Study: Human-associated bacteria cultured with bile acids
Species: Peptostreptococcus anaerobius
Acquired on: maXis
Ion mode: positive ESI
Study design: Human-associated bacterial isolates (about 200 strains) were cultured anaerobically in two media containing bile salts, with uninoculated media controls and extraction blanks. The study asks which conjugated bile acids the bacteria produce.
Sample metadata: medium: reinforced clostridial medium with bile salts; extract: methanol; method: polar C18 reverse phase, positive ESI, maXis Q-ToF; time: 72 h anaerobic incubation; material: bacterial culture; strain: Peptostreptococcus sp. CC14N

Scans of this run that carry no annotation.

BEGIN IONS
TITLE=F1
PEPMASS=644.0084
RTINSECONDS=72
110.0714 15
133.0602 15
169.0637 22
225.0908 22
239.1496 16
244.1254 14
258.1086 14
279.1745 15
286.1552 17
292.1182 35
295.1897 13
310.1297 29
350.1273 14
373.1849 14
383.1751 13
390.1610 19
434.1656 16
439.1955 19
456.2188 16
470.1932 22
474.2528 17
487.2114 32
515.2413 14
542.5400 15
545.2114 17
561.6414 14
576.7106 16
644.0078 100
END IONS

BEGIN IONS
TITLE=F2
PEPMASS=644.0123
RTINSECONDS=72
143.0815 35
156.0704 33
201.0858 60
221.1269 37
268.1250 38
285.1154 36
301.1241 32
310.1322 62
351.1444 38
356.1152 39
381.6590 38
385.2097 42
388.2326 33
391.1587 78
405.6937 34
415.1628 37
428.0775 42
444.7066 34
458.1812 35
469.1813 60
473.2452 34
485.2122 40
487.2248 66
488.2109 55
545.2401 64
556.9426 33
577.2670 35
644.0092 100
END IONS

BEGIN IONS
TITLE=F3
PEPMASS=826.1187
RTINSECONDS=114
188.0705 29
189.0736 5
205.0962 10
622.0301 100
623.0324 12
END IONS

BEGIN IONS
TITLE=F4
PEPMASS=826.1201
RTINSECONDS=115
146.0578 3
188.0706 43
189.0736 5
205.0973 12
622.0302 100
623.0314 9
END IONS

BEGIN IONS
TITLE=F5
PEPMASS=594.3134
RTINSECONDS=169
84.0446 4
86.0958 14
101.0688 5
120.0797 7
148.0599 4
195.1107 4
216.1239 7
229.1556 4
233.1651 4
245.1135 100
246.1166 10
279.1702 5
289.1509 4
297.1801 4
307.1647 9
315.1942 5
317.1499 4
325.1802 5
342.1816 20
343.1823 5
344.1911 3
427.2722 9
455.2645 17
456.2713 6
472.2899 4
555.3216 4
583.3251 29
584.3279 14
END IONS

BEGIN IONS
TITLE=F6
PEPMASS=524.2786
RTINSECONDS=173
86.0957 4
98.0603 5
120.0805 8
126.0536 9
171.1485 64
172.1515 9
195.1113 7
199.1445 29
217.1341 9
245.1201 5
246.1155 3
263.1374 3
267.0928 4
342.1774 5
376.6822 39
377.1854 26
377.6841 5
395.1571 3
425.2103 100
425.7107 60
426.2141 9
427.2622 3
449.2442 3
450.2654 3
455.2715 4
486.2708 4
508.2380 21
509.2415 6
END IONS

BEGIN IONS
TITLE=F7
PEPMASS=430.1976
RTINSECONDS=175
98.0592 7
159.0872 5
167.0803 4
217.1392 5
223.0749 6
260.8084 4
270.1302 6
287.1554 7
296.1607 5
301.1363 5
310.1614 34
310.6624 15
316.1432 14
329.6618 4
330.1357 7
365.6794 5
371.6524 5
380.6635 100
381.1651 37
381.6747 11
382.1655 5
407.1940 5
407.6920 5
409.6864 6
421.6985 4
423.1946 6
425.2028 5
430.1997 65
END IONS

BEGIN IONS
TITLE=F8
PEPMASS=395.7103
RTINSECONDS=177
86.0939 31
97.0414 14
120.0780 26
121.0815 16
124.1126 14
131.0005 18
136.0732 100
138.0588 15
155.0809 34
156.1277 12
201.1358 15
217.1349 90
229.1533 21
230.1173 18
231.1618 15
233.1302 34
241.1185 12
245.1307 63
246.1249 15
261.1255 27
284.1346 12
290.1443 16
302.1163 12
302.1603 17
319.1445 22
337.2162 12
350.2187 13
371.1980 15
END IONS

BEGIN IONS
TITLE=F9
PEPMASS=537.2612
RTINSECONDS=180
86.0970 31
136.0751 58
138.0533 25
185.1641 22
187.0753 25
198.1096 20
214.0879 21
215.1355 32
216.1230 42
225.1248 24
280.1183 25
313.1573 100
314.1587 31
315.1701 26
325.1662 46
341.1490 32
356.1939 21
361.1741 31
379.1926 23
383.2410 19
405.2233 31
426.2034 24
439.1996 29
446.2080 37
485.1576 19
495.2377 40
495.7444 33
524.7396 19
END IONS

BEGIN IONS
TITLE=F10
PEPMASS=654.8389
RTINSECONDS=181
120.0788 19
136.0741 21
166.0858 25
183.1213 18
198.1122 25
216.1249 43
244.1326 26
249.1581 100
277.1514 45
279.1677 53
297.1807 67
307.1697 24
325.1762 24
326.1767 19
326.2105 18
344.1772 32
426.2132 29
474.7475 83
475.2439 51
475.7565 16
492.2176 19
526.6710 18
583.3218 21
627.8204 72
628.3174 27
636.8227 21
637.3203 21
646.3401 18
END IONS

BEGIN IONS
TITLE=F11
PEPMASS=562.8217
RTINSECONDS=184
102.0561 10
118.0843 23
120.0789 32
136.0752 10
171.1512 45
172.1518 10
198.1255 13
199.1073 62
199.1431 19
209.0898 10
217.1324 22
227.1037 100
229.1177 22
245.1242 20
247.1377 10
292.1657 19
306.1501 10
318.1748 11
326.1719 19
342.1819 40
344.1823 95
345.1851 15
427.2707 22
455.2673 40
456.2730 23
472.2948 13
486.2638 32
555.3253 22
END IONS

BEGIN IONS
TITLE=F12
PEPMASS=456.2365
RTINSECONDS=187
119.0476 8
120.0822 7
136.0749 100
137.0778 6
186.1279 4
187.1786 6
195.0256 4
206.0967 5
217.1362 7
229.1532 5
235.1441 37
236.1470 11
263.1414 4
291.1665 5
292.1303 9
299.9612 4
308.1624 5
325.1695 4
326.1582 5
376.9062 4
380.1862 4
383.2249 11
405.2057 10
406.2094 7
415.2348 6
421.1843 4
426.3536 5
439.2021 12
END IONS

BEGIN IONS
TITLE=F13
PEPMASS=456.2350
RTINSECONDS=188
86.0955 6
109.0616 5
120.0822 6
132.1035 6
136.0527 6
136.0770 100
156.0823 7
173.1238 4
185.0029 4
202.0522 4
217.1320 7
218.1378 5
224.9427 4
229.1546 11
235.1424 51
236.0580 4
236.1447 12
245.1388 4
291.1460 5
313.1030 4
347.1764 5
355.1462 4
369.1256 5
377.1985 7
383.1488 4
405.2166 6
406.2113 4
453.2526 5
END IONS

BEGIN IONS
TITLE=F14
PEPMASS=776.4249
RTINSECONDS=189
86.0951 9
119.0808 5
129.1019 8
136.0744 9
148.0614 9
169.1308 6
197.1317 9
217.1330 6
230.1131 25
242.1472 6
245.1127 100
246.1178 9
296.1976 6
331.1630 14
373.1726 8
395.2660 5
430.2296 7
455.2641 8
496.3154 6
583.3260 29
584.3337 11
608.3468 6
626.3508 6
682.4032 6
707.4135 12
708.4000 5
725.4161 33
726.4208 17
END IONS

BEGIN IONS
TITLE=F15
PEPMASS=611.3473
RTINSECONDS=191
86.0957 33
102.0537 10
129.1060 10
137.0825 15
171.0701 10
184.1056 13
201.1358 11
213.1593 12
215.1421 19
217.1384 13
245.1137 100
280.1163 10
296.1991 24
343.1810 12
344.1822 14
356.1474 11
359.2116 17
362.1842 10
367.2699 18
393.1930 10
395.2619 11
469.2183 13
499.2906 11
536.2471 14
583.3274 39
584.3279 14
585.2878 10
609.3425 13
END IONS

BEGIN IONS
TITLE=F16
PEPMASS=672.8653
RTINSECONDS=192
110.0703 9
120.0795 20
127.0572 8
164.0945 9
169.1341 12
199.1127 8
229.1550 12
245.1149 19
303.0648 8
303.1773 9
369.2487 10
370.2620 9
376.2230 17
397.2421 30
398.2433 12
457.2926 9
473.2765 100
474.2806 27
478.3058 9
496.3031 14
535.7776 10
536.8458 9
550.8090 10
553.4969 9
575.1870 9
612.2415 10
671.3101 13
672.8568 10
END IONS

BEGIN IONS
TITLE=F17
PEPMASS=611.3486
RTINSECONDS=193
84.0429 5
86.0962 20
120.0827 7
129.1015 5
148.0589 7
169.1347 9
197.1291 29
198.1364 6
209.0923 6
242.1513 5
245.1142 100
246.1155 15
247.1625 5
295.1902 6
296.1971 27
342.1792 11
355.1573 7
393.2581 6
395.2668 10
427.2721 6
455.2636 19
456.2690 7
472.2904 7
492.3143 7
538.3059 6
555.3224 8
583.3215 21
584.3311 9
END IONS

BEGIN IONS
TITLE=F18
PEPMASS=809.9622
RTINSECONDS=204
120.0770 6
170.0633 3
240.1013 3
263.1408 21
264.1424 5
308.1956 8
326.1734 3
342.1571 3
360.1919 100
361.1925 25
362.1957 5
376.1654 3
430.2065 5
443.2527 3
459.2572 6
537.2993 5
567.2233 3
569.2725 3
575.9155 4
581.8372 5
591.8688 3
605.3885 3
638.3354 3
639.3489 3
666.0999 3
713.0222 3
781.8895 3
789.6985 3
END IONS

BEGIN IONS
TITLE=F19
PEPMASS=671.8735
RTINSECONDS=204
86.0939 21
102.0524 19
169.1314 67
171.1481 18
197.1287 57
198.1332 41
199.1238 13
202.1241 28
256.1393 18
296.1959 100
333.0552 24
340.3464 15
344.1829 41
387.1925 13
389.2572 14
395.2697 29
396.2685 30
440.0168 14
442.0500 13
473.2725 20
474.7460 16
532.2224 17
536.9396 14
538.2526 13
548.8086 13
558.8050 14
588.2323 13
669.4126 13
END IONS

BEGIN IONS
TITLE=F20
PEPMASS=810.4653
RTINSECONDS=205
84.0433 3
84.0788 4
86.0966 5
115.0848 4
136.0750 4
169.1315 4
200.1422 5
225.1162 3
228.1324 5
261.1255 4
263.1371 22
264.1365 4
296.1273 4
311.0805 4
311.1641 5
355.0538 4
360.1904 100
361.1943 27
362.1974 6
391.7123 4
422.2512 4
537.3014 6
620.3383 3
630.8704 3
638.3398 6
755.7394 3
806.8975 5
808.3845 4
END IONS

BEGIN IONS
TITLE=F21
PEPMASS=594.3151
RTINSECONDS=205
86.0958 9
101.0691 8
120.0785 6
131.0505 7
131.1179 6
175.2127 6
198.1137 6
209.0854 11
212.1418 6
227.1149 5
241.1517 9
245.1127 100
246.1219 8
282.0107 6
342.1804 25
385.0435 9
427.2732 9
455.2657 12
457.2373 6
457.2708 7
467.9762 6
476.2033 8
527.3633 6
555.3300 11
566.2450 5
582.3194 8
583.3226 15
584.3263 7
END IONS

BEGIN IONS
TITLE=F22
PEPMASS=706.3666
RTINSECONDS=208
84.0424 18
86.0964 19
110.0698 17
120.0836 16
159.0930 22
200.1407 39
201.0875 15
230.1145 100
245.1153 22
312.1552 30
337.2180 31
353.0172 15
365.2328 31
372.6832 16
381.2082 16
383.2264 43
393.1608 22
411.2271 39
412.2267 20
581.3408 19
600.8704 17
610.3273 19
611.3459 15
622.0334 26
644.0032 40
644.9993 21
647.3997 19
656.3840 16
END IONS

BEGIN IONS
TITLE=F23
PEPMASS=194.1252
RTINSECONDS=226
82.0132 7
96.9430 9
97.0779 7
102.9449 5
105.0676 14
107.0482 100
107.9609 7
111.9902 12
123.0928 15
131.9784 13
135.0439 98
136.0452 16
139.9963 7
150.9715 10
152.0905 10
153.1403 7
154.0179 7
163.0305 6
166.1070 5
176.1014 7
186.9872 6
192.1031 4
END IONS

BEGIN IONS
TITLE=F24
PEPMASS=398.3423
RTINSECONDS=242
93.0661 9
115.9587 13
128.9507 6
131.0042 9
159.0210 9
161.0589 8
178.0516 9
183.9828 10
188.9147 11
198.8949 15
203.9693 8
241.1259 7
250.9741 9
272.7923 9
274.9361 6
276.8830 7
281.1758 7
284.1324 11
288.9227 6
296.9749 8
301.9933 14
313.9417 7
327.0694 11
329.2174 12
330.9215 9
373.9595 8
395.2121 6
398.3403 100
END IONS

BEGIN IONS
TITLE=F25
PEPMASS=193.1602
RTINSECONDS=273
84.9564 6
85.9569 10
98.0089 18
103.9589 12
107.0470 27
107.9304 10
108.0521 10
129.0000 14
135.0426 100
135.0932 5
136.0414 6
136.1062 11
147.9816 6
149.1116 7
149.9630 10
190.0374 10
END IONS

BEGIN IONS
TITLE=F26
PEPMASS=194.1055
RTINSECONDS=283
90.9050 5
95.0830 5
98.0584 18
103.9552 5
105.0717 4
107.0474 80
108.0525 5
132.9301 5
134.0925 5
135.0434 100
136.0477 10
136.9156 8
146.0225 5
152.1153 5
156.0631 6
161.0093 6
163.0062 5
183.0524 6
END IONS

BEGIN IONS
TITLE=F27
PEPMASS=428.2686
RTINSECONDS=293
133.1006 2
145.0998 3
199.1488 2
213.1655 4
227.1425 3
245.1540 7
319.2442 3
337.2517 5
355.2635 100
356.2669 20
357.2695 4
373.2747 8
374.2751 3
393.2105 3
411.2187 5
END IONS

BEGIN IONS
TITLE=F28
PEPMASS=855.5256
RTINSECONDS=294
159.1180 10
168.1280 5
211.1400 8
240.1360 5
270.1521 4
336.6708 5
355.2531 8
397.1691 5
431.2843 9
432.2765 7
446.2554 4
447.2442 26
447.6647 5
448.2459 21
453.2583 23
454.2602 7
465.2541 76
466.2501 9
467.2553 12
467.7796 7
483.2650 15
484.2636 6
615.3828 5
624.3805 10
651.2081 7
653.3650 5
751.5241 6
855.5284 100
END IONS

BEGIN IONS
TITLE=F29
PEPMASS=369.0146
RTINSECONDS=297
123.0778 6
131.0864 4
133.0989 5
159.1190 12
173.0237 4
173.1290 6
193.1225 5
201.1611 12
205.1217 5
209.1350 8
211.1354 5
213.1631 8
221.1538 5
225.1453 5
227.1785 14
245.1557 12
247.1665 6
254.2010 4
255.1736 5
255.2137 10
273.1838 7
309.2366 4
328.0854 5
337.2586 13
348.0899 4
349.1676 5
355.2639 100
366.1923 5
END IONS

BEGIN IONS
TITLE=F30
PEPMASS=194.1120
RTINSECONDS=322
84.9574 13
107.0484 97
107.9610 8
125.0679 13
135.0428 100
135.0917 12
136.0467 26
136.0732 7
136.8761 10
136.9363 11
140.9460 5
154.9502 8
156.0840 11
169.1295 10
178.9216 6
END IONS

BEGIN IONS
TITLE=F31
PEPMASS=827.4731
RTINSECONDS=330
120.0675 6
190.9868 9
216.9184 5
235.0011 6
251.0879 7
276.9466 7
282.9285 8
324.9989 5
326.8579 5
332.9797 7
366.9086 7
409.0083 6
435.2542 6
437.0366 14
437.1918 100
438.1908 15
440.2157 5
486.9983 7
555.7226 8
555.8657 7
610.1864 6
635.1003 7
662.9934 5
696.8576 6
710.6977 6
711.0115 5
728.8917 7
737.0379 7
END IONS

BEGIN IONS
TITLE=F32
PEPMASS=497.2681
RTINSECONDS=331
83.0595 25
86.0980 11
98.9737 9
107.9673 7
152.9883 8
158.9628 7
186.0150 8
219.0395 9
254.9576 6
256.9108 6
265.1068 8
276.0055 8
277.0803 12
278.8896 7
289.0750 7
289.9386 7
303.1203 7
308.9585 8
328.8724 8
344.1373 10
406.8702 7
435.2461 7
437.1939 100
438.2042 15
448.2496 7
453.2320 7
470.2555 7
471.1844 8
END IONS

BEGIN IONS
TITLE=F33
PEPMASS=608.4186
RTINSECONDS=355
135.1161 2
163.1476 3
195.1376 3
215.1800 3
221.1575 2
247.1706 4
275.1987 4
339.2676 5
357.2785 100
358.2821 22
359.2853 3
403.7697 3
412.2731 3
431.2441 14
432.2512 5
449.2582 23
450.2566 7
467.2674 13
468.2707 4
END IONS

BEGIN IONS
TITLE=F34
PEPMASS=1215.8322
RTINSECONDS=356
431.2559 5
437.2628 7
823.5399 100
824.5442 50
825.5439 19
826.5503 3
829.5563 19
830.5551 3
END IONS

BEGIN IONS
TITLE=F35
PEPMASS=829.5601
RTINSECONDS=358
303.1241 2
357.2833 3
413.2672 3
415.2886 4
437.1928 17
437.2643 100
438.1938 4
438.2678 12
439.2080 2
439.2710 4
451.2609 3
573.2428 3
738.3015 2
738.5349 2
757.5144 4
826.5488 3
829.5517 6
END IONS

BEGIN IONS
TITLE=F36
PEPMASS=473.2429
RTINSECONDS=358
80.9460 73
95.0820 11
135.0922 8
135.1137 8
164.1528 10
211.1483 11
303.1174 8
325.1995 12
325.3123 7
390.9668 11
395.2240 24
407.2050 8
413.2408 16
415.2828 100
416.2925 7
417.2802 13
431.2488 47
432.2553 8
433.2444 8
434.2975 8
437.2616 27
438.2384 7
438.2695 10
449.2544 62
450.2583 13
467.2608 19
469.2349 9
470.2149 8
END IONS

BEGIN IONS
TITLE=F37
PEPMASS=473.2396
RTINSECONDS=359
80.9466 28
84.9601 8
115.0374 8
222.8999 10
231.0670 9
240.9604 7
304.2626 8
319.1885 6
347.1002 11
372.1898 8
375.1498 11
413.2323 32
414.0422 13
415.2130 10
415.2808 100
416.2921 22
416.9782 7
425.2081 5
429.1869 7
431.2503 40
433.2981 11
437.2571 36
437.4510 10
438.2575 7
447.2241 6
449.2591 22
450.2673 8
467.2591 7
END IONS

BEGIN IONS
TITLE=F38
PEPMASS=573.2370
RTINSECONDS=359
90.9733 22
125.1364 11
133.0242 10
135.1105 9
168.9320 10
176.1127 11
237.0574 8
275.2033 10
276.1401 10
304.9116 10
361.0041 9
417.2928 9
421.1398 8
431.2422 8
432.2377 9
437.2649 100
438.2668 30
439.2868 14
441.2427 13
449.2603 16
450.2554 18
462.0533 10
467.2733 10
490.2090 9
495.1575 11
499.7195 13
505.2497 23
530.2167 12
END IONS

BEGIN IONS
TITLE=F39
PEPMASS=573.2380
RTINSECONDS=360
103.0089 11
110.1117 11
143.0672 9
160.9721 8
175.0367 11
195.1393 8
248.9211 8
262.9184 11
278.9394 10
295.2455 7
318.9143 8
331.1557 15
376.9930 7
394.8360 7
406.8119 10
414.1267 8
415.2847 11
436.9758 11
437.2704 100
437.7728 10
438.2676 36
440.8122 6
443.7059 7
505.2521 39
513.1546 17
527.1559 12
529.2304 11
544.2106 11
END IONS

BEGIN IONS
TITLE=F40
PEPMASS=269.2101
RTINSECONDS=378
93.0672 19
109.1007 25
123.1156 13
133.0726 63
133.0976 32
161.0422 19
184.2112 14
186.2205 100
187.0903 26
222.1335 36
226.0952 23
259.1003 20
END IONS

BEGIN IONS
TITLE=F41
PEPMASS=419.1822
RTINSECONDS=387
83.0604 8
85.1010 5
90.9776 9
107.0847 8
128.9505 8
134.9789 7
139.9389 9
141.9358 4
146.9791 14
149.0254 14
161.1055 14
167.0653 8
184.8827 7
188.0837 9
189.1694 6
221.0237 11
221.0535 10
240.9191 6
277.1071 7
286.1092 9
316.2777 7
321.1416 6
325.1279 6
349.1854 7
359.2520 9
416.2746 7
419.1821 100
END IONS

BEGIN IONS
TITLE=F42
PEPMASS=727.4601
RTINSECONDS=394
84.0797 10
101.0673 11
123.0439 10
174.0542 13
181.0321 13
200.9526 25
206.9004 9
210.0552 12
227.9494 9
242.9148 8
242.9367 9
252.8745 8
317.1859 10
320.8614 26
321.1538 8
325.2253 10
330.9400 9
335.0265 8
336.9212 8
337.1365 11
338.1379 9
345.2404 10
345.9000 9
388.8490 18
456.8396 16
609.2578 10
612.2137 9
727.4624 100
END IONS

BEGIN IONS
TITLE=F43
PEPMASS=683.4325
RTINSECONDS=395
90.9723 5
120.9875 5
128.9501 6
130.9660 6
165.1296 8
177.0757 7
211.1423 5
225.0424 6
226.9473 5
272.9219 4
280.9044 4
306.8897 4
315.2004 7
336.9325 4
360.3201 3
375.1902 7
443.2558 4
464.2721 6
476.0959 4
531.8967 4
588.7715 5
598.8518 6
618.9961 5
645.4769 5
680.4647 6
683.4315 100
END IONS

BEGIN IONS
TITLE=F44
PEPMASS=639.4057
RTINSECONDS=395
82.9443 5
90.9748 6
97.0248 5
97.1005 7
115.0515 8
158.9598 13
165.0900 5
178.9066 6
186.8926 5
200.9512 12
209.1127 5
232.1374 6
298.2432 5
301.2161 6
311.2864 5
326.9160 10
330.0042 6
336.8322 7
336.9332 9
347.7930 5
361.1866 5
366.8108 5
367.1900 8
537.2343 5
553.2899 6
636.4592 5
637.1677 5
639.4100 100
END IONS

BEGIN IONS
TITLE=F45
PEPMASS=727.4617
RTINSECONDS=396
158.9690 8
172.9895 9
173.0164 6
184.0707 7
184.8831 11
186.1099 9
190.9417 6
211.0356 6
228.0216 7
253.1112 5
315.1823 5
317.8975 9
318.8755 6
320.8629 15
333.1657 6
388.8498 6
388.8952 6
414.2282 7
443.7962 6
456.8362 5
495.7261 7
523.2907 6
571.1581 7
624.0753 7
657.9946 6
685.1477 6
725.4575 6
727.4650 100
END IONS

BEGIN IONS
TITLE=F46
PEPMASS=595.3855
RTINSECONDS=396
90.9753 6
128.9554 5
147.0862 4
158.9617 4
168.1776 4
184.8895 8
185.8918 4
200.9510 8
252.8746 19
254.9183 4
258.9989 4
281.2401 4
289.0001 4
290.9925 3
320.8747 4
344.8032 3
345.1954 5
347.1696 5
409.1154 4
453.2620 5
467.2397 3
543.3378 4
580.0673 4
580.3759 3
587.3701 5
592.3771 6
593.3141 7
595.3828 100
END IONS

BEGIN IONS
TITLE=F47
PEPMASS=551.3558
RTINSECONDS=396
87.0615 6
109.0966 7
140.0786 5
142.1806 5
146.0305 7
147.0880 7
204.9668 6
217.9606 6
226.9566 13
237.1137 4
244.8529 6
253.2749 9
304.9215 6
312.2615 6
313.1188 7
335.1787 7
339.0044 5
340.1126 6
344.8161 5
345.2424 10
348.8936 7
412.8710 6
436.2678 6
437.2675 11
505.2469 4
546.5281 3
551.3573 100
END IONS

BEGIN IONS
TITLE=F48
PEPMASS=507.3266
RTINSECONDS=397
107.9634 4
121.0275 10
163.0750 6
184.8863 18
188.0591 7
205.1599 7
210.1842 4
228.2407 6
232.9102 5
236.9729 4
263.1603 5
264.9304 5
311.1325 5
346.7815 6
346.8138 6
347.8682 8
358.2355 6
379.2221 5
391.2169 4
399.8796 6
421.2203 4
437.1963 4
437.2691 5
445.1857 5
447.2755 7
505.2579 10
505.3287 6
507.3265 100
END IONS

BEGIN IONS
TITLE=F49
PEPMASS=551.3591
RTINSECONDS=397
80.9455 10
83.0849 13
90.9776 15
107.9665 13
128.9536 23
189.1579 7
239.2455 6
244.1245 8
301.1719 9
344.1290 8
345.2055 8
345.2377 28
346.7807 8
353.2794 6
369.9498 6
381.1890 10
413.2889 6
415.2906 9
437.2549 16
455.2771 12
466.2406 7
536.5816 6
548.4019 6
549.3964 5
551.3526 100
END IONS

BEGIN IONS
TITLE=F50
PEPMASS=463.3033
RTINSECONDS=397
80.9462 8
90.9771 5
128.9534 6
132.9866 7
159.0183 7
184.8858 10
185.8752 6
197.0290 7
223.0656 9
226.9559 5
299.0636 5
337.1683 11
347.7831 8
363.2227 13
377.1956 7
408.2043 5
463.3022 100
END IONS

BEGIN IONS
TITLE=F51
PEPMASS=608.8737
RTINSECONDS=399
128.9533 11
133.0955 5
140.0697 6
162.9063 5
184.8618 4
200.9512 100
201.9597 6
226.9522 4
231.9488 5
249.1463 4
263.1324 5
308.8214 4
315.1919 5
336.9305 7
350.3477 6
360.3225 4
360.9417 4
378.9151 6
390.3464 6
404.9207 5
405.2065 4
502.1396 5
525.2584 4
549.2541 6
605.3155 4
605.4263 21
606.4042 7
606.4610 5
END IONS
